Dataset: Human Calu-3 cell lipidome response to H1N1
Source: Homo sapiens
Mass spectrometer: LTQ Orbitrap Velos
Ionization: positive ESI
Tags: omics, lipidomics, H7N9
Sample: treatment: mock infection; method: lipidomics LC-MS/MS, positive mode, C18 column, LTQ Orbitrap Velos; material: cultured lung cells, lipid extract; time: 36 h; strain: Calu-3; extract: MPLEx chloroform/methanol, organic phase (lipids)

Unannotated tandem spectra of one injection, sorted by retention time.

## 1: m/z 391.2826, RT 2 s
{113.051, 29%}
{148.931, 83%}
{166.962, 18%}
{261.084, 27%}
{279.100, 100%}

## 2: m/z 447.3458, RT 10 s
{85.076, 9%}
{99.124, 13%}
{141.023, 46%}
{148.910, 4%}
{166.987, 3%}
{289.066, 100%}
{307.166, 43%}
{387.049, 4%}
{405.923, 4%}
{406.864, 5%}
{428.838, 8%}
{429.797, 14%}
{430.964, 34%}

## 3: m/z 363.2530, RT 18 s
{99.073, 27%}
{149.019, 18%}
{162.998, 6%}
{247.070, 100%}
{265.115, 21%}
{344.883, 23%}
{345.986, 7%}

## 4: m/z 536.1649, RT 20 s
{147.065, 6%}
{149.045, 78%}
{167.055, 16%}
{221.084, 13%}
{223.063, 11%}
{225.042, 10%}
{239.095, 5%}
{281.050, 93%}
{299.061, 100%}
{326.965, 9%}
{341.018, 9%}
{344.975, 38%}
{359.028, 14%}
{415.036, 21%}

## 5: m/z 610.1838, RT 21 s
{149.045, 16%}
{167.055, 4%}
{221.084, 27%}
{239.094, 11%}
{266.996, 4%}
{281.050, 15%}
{285.009, 25%}
{299.061, 18%}
{344.977, 4%}
{355.069, 100%}
{400.985, 11%}
{415.036, 8%}
{418.993, 6%}

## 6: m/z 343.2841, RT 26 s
{113.117, 8%}
{118.982, 30%}
{146.941, 3%}
{191.049, 3%}
{199.050, 5%}
{213.186, 5%}
{221.180, 4%}
{230.981, 100%}
{240.200, 30%}
{243.030, 25%}
{255.023, 6%}
{267.231, 3%}
{269.143, 4%}
{272.047, 8%}
{283.019, 4%}
{298.918, 21%}
{301.947, 21%}
{302.769, 5%}
{311.247, 7%}
{315.092, 7%}
{325.073, 32%}
{326.118, 16%}

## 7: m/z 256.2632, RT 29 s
{95.076, 4%}
{97.891, 3%}
{102.076, 4%}
{158.035, 4%}
{182.062, 3%}
{196.008, 5%}
{197.094, 9%}
{211.187, 6%}
{212.125, 6%}
{214.778, 26%}
{215.845, 100%}
{221.094, 5%}
{224.043, 4%}
{228.088, 10%}
{238.243, 52%}
{239.127, 43%}

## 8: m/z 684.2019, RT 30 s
{124.894, 3%}
{149.044, 39%}
{166.179, 4%}
{167.054, 4%}
{196.974, 4%}
{221.084, 48%}
{223.062, 6%}
{225.043, 36%}
{239.094, 12%}
{239.886, 4%}
{281.049, 16%}
{285.009, 19%}
{299.061, 16%}
{341.017, 78%}
{355.069, 63%}
{359.028, 100%}
{400.985, 8%}
{418.995, 7%}
{429.087, 38%}
{475.003, 6%}
{487.032, 4%}
{656.382, 4%}

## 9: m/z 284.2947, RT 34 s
{96.092, 11%}
{107.972, 5%}
{167.149, 6%}
{172.995, 5%}
{178.137, 9%}
{186.178, 5%}
{187.188, 8%}
{191.148, 7%}
{223.052, 6%}
{237.086, 9%}
{238.146, 13%}
{239.143, 47%}
{242.101, 9%}
{243.191, 14%}
{248.066, 26%}
{249.195, 14%}
{252.236, 6%}
{256.284, 8%}
{257.107, 7%}
{266.183, 100%}
{267.172, 67%}
{267.864, 5%}

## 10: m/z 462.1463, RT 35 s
{401.761, 4%}
{417.862, 7%}
{420.878, 10%}
{438.779, 3%}
{444.059, 16%}
{445.152, 100%}

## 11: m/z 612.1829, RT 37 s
{146.170, 5%}
{149.045, 23%}
{192.000, 6%}
{201.973, 5%}
{221.084, 35%}
{222.085, 8%}
{223.081, 7%}
{281.049, 11%}
{283.047, 11%}
{285.009, 22%}
{286.015, 9%}
{287.008, 19%}
{299.059, 15%}
{301.061, 16%}
{346.975, 8%}
{355.070, 65%}
{356.071, 31%}
{357.067, 100%}
{402.980, 13%}
{490.498, 6%}
{510.002, 6%}
{550.141, 6%}

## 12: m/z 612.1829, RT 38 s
{221.126, 6%}
{281.050, 4%}
{283.075, 7%}
{355.071, 68%}
{356.018, 33%}
{357.069, 100%}
{371.169, 6%}
{373.183, 7%}
{505.118, 6%}
{551.907, 4%}
{571.382, 4%}
{579.195, 7%}
{593.995, 6%}
{595.067, 13%}

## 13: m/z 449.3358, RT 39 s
{109.098, 19%}
{141.079, 16%}
{290.160, 10%}
{291.195, 8%}
{307.276, 4%}
{328.128, 4%}
{333.059, 5%}
{350.984, 5%}
{353.035, 4%}
{374.716, 3%}
{375.352, 4%}
{389.826, 5%}
{391.119, 4%}
{392.932, 5%}
{405.682, 14%}
{407.807, 39%}
{408.773, 23%}
{413.164, 7%}
{418.836, 5%}
{431.046, 69%}
{432.104, 100%}
{432.903, 24%}

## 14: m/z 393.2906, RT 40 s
{71.106, 9%}
{113.071, 22%}
{114.099, 25%}
{149.005, 74%}
{149.920, 54%}
{150.951, 36%}
{167.984, 10%}
{261.176, 13%}
{262.330, 20%}
{263.053, 28%}
{280.051, 99%}
{281.202, 71%}
{283.000, 10%}
{303.027, 9%}
{331.059, 12%}
{333.099, 17%}
{351.790, 15%}
{352.704, 19%}
{357.211, 10%}
{374.936, 100%}
{375.949, 42%}
{376.863, 24%}

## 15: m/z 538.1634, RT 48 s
{280.984, 13%}
{282.154, 6%}
{283.033, 12%}
{493.932, 4%}
{496.737, 6%}
{505.051, 33%}
{519.933, 6%}
{521.062, 100%}

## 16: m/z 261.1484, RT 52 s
{155.057, 7%}
{163.208, 10%}
{164.995, 12%}
{173.116, 5%}
{177.135, 8%}
{200.228, 7%}
{201.132, 11%}
{201.763, 6%}
{205.158, 8%}
{212.936, 3%}
{215.227, 6%}
{216.864, 100%}
{217.823, 58%}
{218.978, 16%}
{219.847, 36%}
{220.941, 6%}
{226.099, 6%}
{235.899, 17%}
{238.079, 5%}
{243.057, 74%}
{244.247, 12%}

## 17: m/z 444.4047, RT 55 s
{192.083, 10%}
{248.275, 7%}
{297.999, 7%}
{321.284, 11%}
{324.863, 11%}
{325.954, 9%}
{338.865, 16%}
{340.277, 6%}
{359.804, 6%}
{371.026, 7%}
{373.217, 16%}
{384.781, 6%}
{398.307, 5%}
{401.477, 21%}
{402.890, 34%}
{406.156, 10%}
{409.353, 7%}
{425.978, 73%}
{426.936, 100%}
{427.651, 49%}
{428.694, 17%}
{429.307, 12%}

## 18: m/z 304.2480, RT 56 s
{138.076, 16%}
{161.029, 6%}
{178.163, 7%}
{201.905, 10%}
{213.201, 8%}
{215.205, 6%}
{218.024, 8%}
{224.240, 17%}
{232.211, 8%}
{232.992, 10%}
{245.942, 13%}
{255.965, 17%}
{258.240, 9%}
{259.079, 6%}
{259.915, 34%}
{262.967, 40%}
{274.928, 7%}
{276.312, 8%}
{277.285, 12%}
{286.122, 48%}
{287.106, 100%}
{288.015, 14%}

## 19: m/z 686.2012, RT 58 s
{341.082, 4%}
{342.042, 3%}
{343.047, 11%}
{354.938, 14%}
{356.094, 10%}
{357.116, 15%}
{429.176, 39%}
{430.141, 37%}
{431.049, 100%}
{431.693, 4%}
{579.142, 6%}
{625.790, 9%}
{641.799, 6%}
{651.018, 4%}
{663.957, 4%}
{667.889, 7%}
{668.671, 12%}
{669.429, 11%}

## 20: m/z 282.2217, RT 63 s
{135.971, 3%}
{163.074, 4%}
{170.154, 4%}
{181.166, 3%}
{184.175, 5%}
{209.196, 5%}
{211.077, 3%}
{212.203, 11%}
{217.827, 4%}
{218.968, 4%}
{222.128, 4%}
{223.119, 4%}
{224.035, 5%}
{226.203, 7%}
{240.226, 3%}
{240.866, 5%}
{247.287, 25%}
{264.155, 22%}
{265.256, 100%}

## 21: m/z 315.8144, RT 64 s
{116.022, 15%}
{159.202, 12%}
{179.872, 10%}
{187.078, 49%}
{194.005, 10%}
{199.896, 15%}
{240.067, 10%}
{241.224, 47%}
{246.092, 11%}
{251.210, 16%}
{255.829, 14%}
{257.137, 10%}
{269.136, 26%}
{270.016, 9%}
{271.142, 14%}
{272.170, 11%}
{274.741, 100%}
{278.251, 9%}
{280.125, 15%}
{297.167, 85%}
{298.084, 56%}
{299.058, 71%}

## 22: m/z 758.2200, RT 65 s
{221.118, 3%}
{265.095, 7%}
{280.991, 99%}
{341.061, 22%}
{355.133, 23%}
{410.368, 4%}
{414.995, 11%}
{429.165, 41%}
{503.198, 100%}
{630.141, 4%}
{632.844, 4%}
{678.724, 4%}
{695.721, 5%}
{697.655, 4%}
{698.716, 6%}
{714.753, 4%}
{722.828, 4%}
{729.279, 5%}
{731.300, 3%}
{739.862, 19%}
{740.831, 24%}
{741.547, 7%}

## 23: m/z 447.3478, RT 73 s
{85.104, 8%}
{141.023, 86%}
{148.970, 8%}
{289.066, 100%}
{307.108, 40%}
{403.016, 5%}
{406.470, 7%}
{428.840, 8%}
{430.087, 12%}
{431.061, 32%}

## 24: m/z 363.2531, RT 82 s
{99.092, 27%}
{149.025, 17%}
{247.025, 100%}
{265.076, 17%}
{321.889, 3%}
{345.001, 14%}
{346.032, 5%}

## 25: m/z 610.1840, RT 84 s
{147.065, 3%}
{149.045, 52%}
{167.055, 9%}
{221.084, 58%}
{225.043, 6%}
{239.094, 20%}
{253.301, 4%}
{263.075, 3%}
{266.998, 16%}
{281.050, 34%}
{285.009, 95%}
{299.061, 35%}
{326.968, 3%}
{344.975, 16%}
{355.069, 100%}
{400.982, 23%}
{415.038, 8%}
{418.993, 12%}

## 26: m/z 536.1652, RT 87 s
{147.065, 4%}
{149.045, 55%}
{167.055, 12%}
{221.084, 12%}
{223.063, 8%}
{225.043, 3%}
{239.094, 4%}
{281.051, 85%}
{299.061, 100%}
{326.966, 6%}
{341.018, 12%}
{344.976, 20%}
{359.029, 16%}
{415.037, 47%}

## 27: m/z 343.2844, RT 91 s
{99.068, 9%}
{100.992, 12%}
{113.135, 9%}
{119.023, 36%}
{212.155, 5%}
{223.058, 10%}
{224.950, 9%}
{227.225, 5%}
{231.163, 100%}
{240.224, 16%}
{242.993, 44%}
{263.125, 5%}
{280.872, 7%}
{297.112, 5%}
{298.917, 18%}
{301.180, 7%}
{301.927, 14%}
{302.883, 9%}
{307.115, 8%}
{314.856, 5%}
{325.018, 36%}
{326.223, 33%}

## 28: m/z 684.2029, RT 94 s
{147.067, 4%}
{149.045, 34%}
{221.084, 36%}
{223.064, 7%}
{225.042, 29%}
{239.094, 15%}
{281.050, 13%}
{285.008, 19%}
{299.060, 17%}
{341.017, 72%}
{355.069, 61%}
{359.028, 100%}
{368.443, 4%}
{386.868, 4%}
{400.984, 15%}
{415.044, 4%}
{418.991, 9%}
{429.087, 31%}
{484.759, 4%}
{513.571, 4%}
{625.734, 4%}
{626.849, 4%}

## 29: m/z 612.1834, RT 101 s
{119.902, 5%}
{149.045, 22%}
{150.043, 6%}
{166.151, 6%}
{201.158, 6%}
{221.084, 21%}
{223.081, 14%}
{239.094, 8%}
{266.998, 9%}
{281.050, 10%}
{283.048, 9%}
{285.009, 25%}
{286.013, 6%}
{287.006, 16%}
{299.060, 18%}
{301.058, 9%}
{355.070, 57%}
{356.070, 35%}
{357.068, 100%}
{402.981, 12%}
{404.932, 6%}
{417.033, 11%}

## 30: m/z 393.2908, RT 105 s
{113.104, 30%}
{114.130, 26%}
{149.005, 58%}
{149.983, 58%}
{151.002, 39%}
{166.968, 9%}
{168.117, 10%}
{169.046, 17%}
{261.190, 10%}
{262.111, 19%}
{263.156, 25%}
{279.087, 17%}
{280.107, 67%}
{281.224, 100%}
{282.888, 12%}
{330.196, 12%}
{333.962, 18%}
{348.854, 16%}
{351.863, 25%}
{352.894, 27%}
{374.982, 60%}
{375.750, 60%}

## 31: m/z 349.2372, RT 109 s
{99.119, 44%}
{125.161, 4%}
{149.022, 64%}
{183.081, 3%}
{185.017, 3%}
{225.196, 5%}
{233.068, 100%}
{237.152, 5%}
{247.172, 93%}
{251.098, 21%}
{262.938, 4%}
{265.170, 19%}
{274.194, 4%}
{277.111, 4%}
{278.818, 8%}
{289.244, 6%}
{291.210, 6%}
{304.906, 16%}
{307.806, 33%}
{314.051, 8%}
{329.980, 9%}
{331.204, 48%}

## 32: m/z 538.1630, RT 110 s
{281.122, 8%}
{282.063, 4%}
{283.041, 10%}
{493.869, 4%}
{496.814, 7%}
{505.090, 27%}
{519.958, 12%}
{521.128, 100%}

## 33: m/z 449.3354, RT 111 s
{142.182, 5%}
{284.120, 5%}
{285.189, 7%}
{291.167, 24%}
{309.285, 8%}
{317.026, 7%}
{344.067, 7%}
{346.773, 5%}
{372.941, 7%}
{387.145, 9%}
{389.821, 6%}
{403.352, 10%}
{404.020, 5%}
{404.974, 12%}
{406.855, 5%}
{407.954, 17%}
{408.904, 22%}
{413.117, 6%}
{421.279, 5%}
{430.819, 100%}
{431.911, 91%}
{432.890, 35%}

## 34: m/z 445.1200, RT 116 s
{341.104, 4%}
{400.850, 5%}
{426.884, 13%}
{427.939, 6%}
{429.107, 100%}
{436.682, 11%}

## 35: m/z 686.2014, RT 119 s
{268.973, 3%}
{341.064, 9%}
{341.980, 4%}
{343.074, 5%}
{355.145, 11%}
{356.082, 7%}
{357.067, 3%}
{371.179, 4%}
{429.212, 34%}
{430.114, 26%}
{431.060, 100%}
{505.000, 5%}
{622.782, 5%}
{623.973, 3%}
{625.780, 8%}
{626.845, 4%}
{653.143, 6%}
{668.054, 18%}
{668.863, 17%}

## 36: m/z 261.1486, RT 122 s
{83.061, 5%}
{135.090, 6%}
{149.120, 10%}
{191.133, 3%}
{201.088, 10%}
{205.171, 6%}
{216.920, 90%}
{217.890, 100%}
{219.034, 6%}
{219.955, 30%}
{225.110, 5%}
{235.877, 10%}
{243.154, 52%}
{244.096, 21%}

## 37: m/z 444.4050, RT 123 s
{210.975, 8%}
{219.118, 8%}
{281.053, 5%}
{290.090, 5%}
{326.181, 7%}
{357.726, 6%}
{360.352, 5%}
{364.769, 8%}
{370.986, 7%}
{376.199, 6%}
{381.946, 8%}
{384.124, 10%}
{385.022, 11%}
{399.116, 28%}
{400.051, 13%}
{400.797, 10%}
{403.043, 15%}
{403.949, 5%}
{413.847, 5%}
{416.152, 5%}
{426.103, 33%}
{427.205, 100%}

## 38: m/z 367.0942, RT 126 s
{117.023, 3%}
{175.132, 5%}
{233.121, 3%}
{308.955, 100%}
{339.997, 36%}
{349.069, 11%}

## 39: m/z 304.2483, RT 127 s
{113.127, 16%}
{137.104, 8%}
{138.044, 9%}
{163.211, 8%}
{177.055, 10%}
{199.189, 6%}
{202.092, 7%}
{215.258, 15%}
{219.271, 6%}
{244.051, 25%}
{245.907, 16%}
{246.939, 6%}
{258.838, 20%}
{259.974, 8%}
{260.792, 23%}
{261.874, 11%}
{262.937, 16%}
{268.916, 8%}
{278.237, 6%}
{281.761, 10%}
{286.234, 62%}
{287.132, 100%}

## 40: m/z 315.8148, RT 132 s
{107.061, 3%}
{115.893, 16%}
{117.013, 10%}
{124.939, 6%}
{137.012, 7%}
{187.045, 44%}
{204.932, 5%}
{213.176, 10%}
{216.180, 13%}
{226.044, 3%}
{231.035, 4%}
{243.075, 10%}
{245.242, 6%}
{246.915, 3%}
{253.188, 5%}
{259.179, 6%}
{271.212, 5%}
{274.880, 15%}
{288.235, 6%}
{297.145, 13%}
{298.116, 100%}
{298.994, 8%}

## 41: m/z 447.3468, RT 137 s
{141.092, 72%}
{149.082, 5%}
{289.016, 100%}
{307.179, 35%}
{403.241, 4%}
{403.880, 4%}
{428.987, 9%}
{429.943, 6%}
{430.988, 25%}

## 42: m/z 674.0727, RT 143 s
{142.032, 4%}
{162.992, 11%}
{170.027, 3%}
{192.966, 8%}
{219.977, 11%}
{222.935, 21%}
{235.985, 6%}
{245.059, 6%}
{248.975, 4%}
{249.016, 12%}
{251.032, 9%}
{266.991, 6%}
{277.012, 100%}
{279.027, 15%}
{295.022, 10%}
{305.973, 11%}
{306.981, 5%}
{322.986, 11%}
{323.019, 92%}
{324.007, 10%}
{369.005, 25%}
{370.013, 5%}

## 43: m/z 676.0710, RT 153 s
{281.000, 3%}
{325.007, 10%}
{326.049, 5%}
{368.996, 14%}
{370.034, 4%}
{370.999, 100%}
{371.956, 4%}
{547.089, 4%}
{658.067, 3%}

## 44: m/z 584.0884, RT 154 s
{325.140, 8%}
{351.238, 6%}
{367.142, 12%}
{368.136, 34%}
{369.137, 69%}
{388.284, 7%}
{405.031, 63%}
{437.103, 8%}
{443.348, 6%}
{454.148, 51%}
{455.007, 20%}
{471.981, 23%}
{509.117, 6%}
{517.949, 7%}
{523.069, 8%}
{535.156, 11%}
{540.290, 7%}
{565.242, 25%}
{566.237, 100%}
{567.162, 29%}
{574.607, 30%}
{575.467, 7%}

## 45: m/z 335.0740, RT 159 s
{159.939, 80%}
{173.059, 9%}
{175.992, 41%}
{216.976, 100%}
{220.018, 10%}
{261.041, 38%}
{317.055, 39%}

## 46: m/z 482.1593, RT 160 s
{130.024, 11%}
{147.992, 100%}
{160.033, 10%}
{322.269, 4%}
{323.158, 7%}
{335.134, 11%}
{353.203, 4%}
{464.303, 8%}
{465.260, 5%}

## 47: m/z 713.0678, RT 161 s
{392.704, 12%}
{445.731, 24%}
{497.420, 15%}
{498.917, 26%}
{501.076, 14%}
{510.398, 25%}
{551.349, 13%}
{565.935, 13%}
{597.252, 16%}
{614.748, 13%}
{637.450, 13%}
{651.313, 18%}
{656.333, 14%}
{669.201, 49%}
{677.272, 20%}
{678.406, 13%}
{681.284, 23%}
{694.508, 98%}
{695.299, 100%}
{696.007, 22%}
{703.836, 20%}
{707.095, 38%}

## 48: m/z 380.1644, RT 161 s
{159.976, 89%}
{233.022, 4%}
{334.037, 4%}
{335.090, 100%}
{336.239, 7%}
{338.002, 7%}
{348.193, 7%}
{362.099, 18%}
{363.130, 4%}

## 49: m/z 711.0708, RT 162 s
{403.242, 7%}
{413.424, 5%}
{498.160, 5%}
{508.252, 5%}
{564.969, 6%}
{580.382, 7%}
{581.263, 10%}
{582.300, 6%}
{585.884, 5%}
{647.456, 6%}
{654.153, 9%}
{655.247, 18%}
{666.492, 6%}
{667.398, 16%}
{675.281, 5%}
{676.274, 5%}
{680.895, 7%}
{692.389, 24%}
{693.416, 100%}
{694.441, 28%}
{699.631, 5%}
{702.066, 9%}

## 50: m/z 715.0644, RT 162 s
{310.202, 9%}
{445.109, 8%}
{504.300, 100%}
{505.407, 26%}
{552.249, 21%}
{553.136, 43%}
{560.818, 9%}
{568.079, 26%}
{586.322, 13%}
{590.169, 8%}
{599.382, 11%}
{640.492, 9%}
{642.403, 9%}
{669.350, 10%}
{671.482, 16%}
{679.481, 9%}
{680.479, 8%}
{683.315, 8%}
{696.441, 51%}
{697.400, 63%}
{698.406, 12%}
{700.471, 8%}

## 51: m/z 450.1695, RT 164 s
{116.071, 100%}
{117.074, 28%}
{165.030, 5%}
{285.167, 3%}
{288.213, 3%}
{331.129, 26%}
{337.020, 3%}
{338.024, 9%}
{339.028, 15%}
{361.383, 4%}
{369.176, 4%}
{377.093, 10%}
{387.191, 14%}
{394.090, 10%}
{395.095, 46%}
{433.153, 14%}

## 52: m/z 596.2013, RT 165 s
{148.046, 80%}
{334.311, 11%}
{352.227, 10%}
{397.199, 11%}
{449.240, 23%}
{453.320, 14%}
{455.335, 15%}
{466.095, 20%}
{467.221, 38%}
{468.046, 31%}
{468.684, 10%}
{471.486, 11%}
{498.219, 12%}
{508.844, 12%}
{511.135, 13%}
{523.848, 23%}
{531.132, 12%}
{541.336, 20%}
{560.379, 16%}
{577.413, 100%}
{578.323, 94%}
{579.305, 25%}

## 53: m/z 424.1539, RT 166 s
{193.994, 6%}
{249.086, 7%}
{250.085, 6%}
{258.942, 8%}
{262.961, 6%}
{277.105, 21%}
{277.938, 6%}
{294.195, 6%}
{295.084, 100%}
{299.072, 10%}
{335.216, 7%}
{349.261, 17%}
{359.430, 10%}
{361.954, 7%}
{368.888, 10%}
{380.280, 13%}
{382.097, 9%}
{391.098, 10%}
{396.134, 11%}
{405.988, 93%}
{407.234, 13%}
{412.067, 11%}

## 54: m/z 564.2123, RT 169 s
{116.108, 19%}
{308.298, 8%}
{435.300, 16%}
{438.803, 8%}
{470.791, 11%}
{492.327, 8%}
{501.733, 10%}
{510.024, 10%}
{515.770, 8%}
{519.171, 10%}
{520.385, 16%}
{529.129, 30%}
{532.539, 9%}
{534.349, 12%}
{535.494, 14%}
{538.748, 14%}
{545.550, 30%}
{546.252, 100%}
{547.420, 52%}
{554.744, 9%}
{557.661, 12%}
{560.266, 29%}

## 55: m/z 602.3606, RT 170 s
{215.090, 12%}
{263.277, 13%}
{265.235, 16%}
{341.395, 13%}
{360.405, 14%}
{396.921, 18%}
{473.161, 18%}
{477.289, 13%}
{540.053, 61%}
{541.161, 20%}
{546.152, 31%}
{555.481, 10%}
{557.183, 11%}
{558.194, 23%}
{559.014, 12%}
{560.206, 17%}
{574.134, 19%}
{584.269, 100%}
{585.291, 66%}
{586.065, 51%}
{594.072, 20%}
{597.508, 10%}

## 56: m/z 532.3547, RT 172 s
{403.191, 6%}
{404.954, 10%}
{406.114, 4%}
{407.046, 5%}
{431.182, 19%}
{487.291, 100%}
{500.244, 3%}
{514.221, 23%}
{515.115, 10%}
{517.102, 22%}

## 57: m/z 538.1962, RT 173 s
{281.179, 3%}
{449.070, 17%}
{449.734, 3%}
{482.193, 5%}
{494.138, 4%}
{511.032, 100%}
{519.610, 12%}
{520.374, 13%}
{528.282, 4%}
{529.619, 5%}

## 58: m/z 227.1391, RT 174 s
{126.992, 9%}
{133.149, 4%}
{163.195, 10%}
{165.160, 16%}
{169.152, 20%}
{171.097, 21%}
{181.202, 18%}
{183.177, 98%}
{185.103, 7%}
{198.993, 56%}
{200.151, 5%}
{209.172, 100%}
{210.094, 23%}
{224.129, 18%}

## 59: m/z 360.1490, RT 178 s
{116.053, 11%}
{128.071, 4%}
{173.081, 6%}
{231.970, 3%}
{320.854, 4%}
{343.034, 100%}

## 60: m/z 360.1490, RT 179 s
{133.029, 4%}
{190.070, 4%}
{196.003, 4%}
{210.086, 4%}
{215.236, 4%}
{231.175, 4%}
{238.266, 4%}
{240.118, 3%}
{245.171, 5%}
{261.198, 4%}
{290.995, 3%}
{300.029, 15%}
{314.291, 5%}
{315.123, 9%}
{316.064, 16%}
{318.092, 5%}
{330.079, 7%}
{336.352, 4%}
{340.712, 10%}
{341.378, 5%}
{342.746, 100%}
{343.408, 3%}

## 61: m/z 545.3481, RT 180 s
{251.884, 7%}
{337.206, 6%}
{392.691, 6%}
{420.091, 12%}
{459.199, 7%}
{482.317, 15%}
{487.405, 19%}
{489.217, 9%}
{496.925, 11%}
{500.342, 22%}
{501.309, 20%}
{503.236, 6%}
{509.186, 8%}
{510.246, 9%}
{513.311, 14%}
{517.657, 7%}
{527.422, 100%}
{528.423, 44%}
{533.824, 6%}
{536.121, 6%}
{538.545, 6%}
{539.480, 8%}

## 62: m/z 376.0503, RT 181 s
{128.070, 12%}
{165.989, 3%}
{198.087, 3%}
{213.124, 5%}
{244.091, 6%}
{263.046, 10%}
{264.050, 19%}
{270.241, 9%}
{271.247, 11%}
{319.108, 22%}
{320.112, 100%}
{358.121, 23%}
{358.256, 5%}

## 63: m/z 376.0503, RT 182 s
{191.077, 3%}
{195.099, 3%}
{250.032, 3%}
{250.975, 86%}
{261.231, 5%}
{270.263, 15%}
{314.097, 5%}
{319.137, 25%}
{320.039, 100%}
{331.946, 5%}
{334.049, 3%}
{343.143, 3%}
{357.389, 18%}
{358.092, 21%}
